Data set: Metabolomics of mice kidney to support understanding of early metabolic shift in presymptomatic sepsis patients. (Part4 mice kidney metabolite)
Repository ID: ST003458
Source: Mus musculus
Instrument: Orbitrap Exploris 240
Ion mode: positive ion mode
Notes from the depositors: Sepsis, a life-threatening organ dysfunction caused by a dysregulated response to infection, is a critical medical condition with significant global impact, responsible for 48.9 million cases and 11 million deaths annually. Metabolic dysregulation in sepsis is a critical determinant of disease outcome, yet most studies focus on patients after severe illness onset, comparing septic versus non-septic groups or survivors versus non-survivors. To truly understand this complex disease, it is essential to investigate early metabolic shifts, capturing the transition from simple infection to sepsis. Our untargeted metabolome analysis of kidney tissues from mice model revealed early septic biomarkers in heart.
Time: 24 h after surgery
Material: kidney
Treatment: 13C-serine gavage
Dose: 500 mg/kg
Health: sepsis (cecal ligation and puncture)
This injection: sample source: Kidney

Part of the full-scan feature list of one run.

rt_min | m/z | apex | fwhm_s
8.86 | 205.086 | 5.2e6 | 5
8.86 | 91.054 | 3.7e6 | 3
8.88 | 149.023 | 7.2e6 | 4
8.88 | 163.039 | 1.6e6 | 4
8.89 | 279.159 | 6.0e6 | 4
8.89 | 244.227 | 5.6e6 | 3
8.93 | 259.190 | 5.2e6 | 3
8.93 | 361.222 | 1.8e6 | 3
8.94 | 200.201 | 1.1e7 | 3
8.94 | 389.112 | 3.7e6 | 4
8.94 | 297.083 | 3.2e6 | 4
8.94 | 223.064 | 1.5e6 | 4
8.97 | 149.023 | 1.7e7 | 3
8.97 | 205.086 | 1.3e7 | 3
8.97 | 279.159 | 1.2e7 | 3
8.97 | 163.039 | 4.2e6 | 3
8.97 | 301.141 | 3.5e6 | 3
9.01 | 185.117 | 2.1e6 | 4
9.05 | 297.204 | 3.0e6 | 3
9.07 | 366.285 | 8.9e6 | 5
9.07 | 257.211 | 4.0e6 | 5
9.07 | 191.086 | 2.2e6 | 4
9.07 | 233.190 | 1.6e6 | 3
9.08 | 349.259 | 1.2e7 | 5
9.08 | 380.301 | 1.7e6 | 5
9.09 | 371.240 | 7.3e7 | 5
9.09 | 331.248 | 3.8e7 | 5
9.09 | 387.214 | 4.1e6 | 5
9.11 | 72.081 | 5.1e6 | 65
9.15 | 416.367 | 2.3e6 | 3
9.16 | 440.268 | 2.4e6 | 3
9.17 | 336.311 | 2.0e6 | 3
9.18 | 443.205 | 2.0e6 | 3
9.25 | 787.927 | 2.3e6 | 11
9.25 | 746.616 | 2.0e6 | 12
9.25 | 834.334 | 1.9e6 | 7
9.25 | 709.185 | 1.9e6 | 5
9.26 | 746.510 | 2.7e6 | 7
9.26 | 746.563 | 2.4e6 | 8
9.26 | 834.216 | 2.0e6 | 8
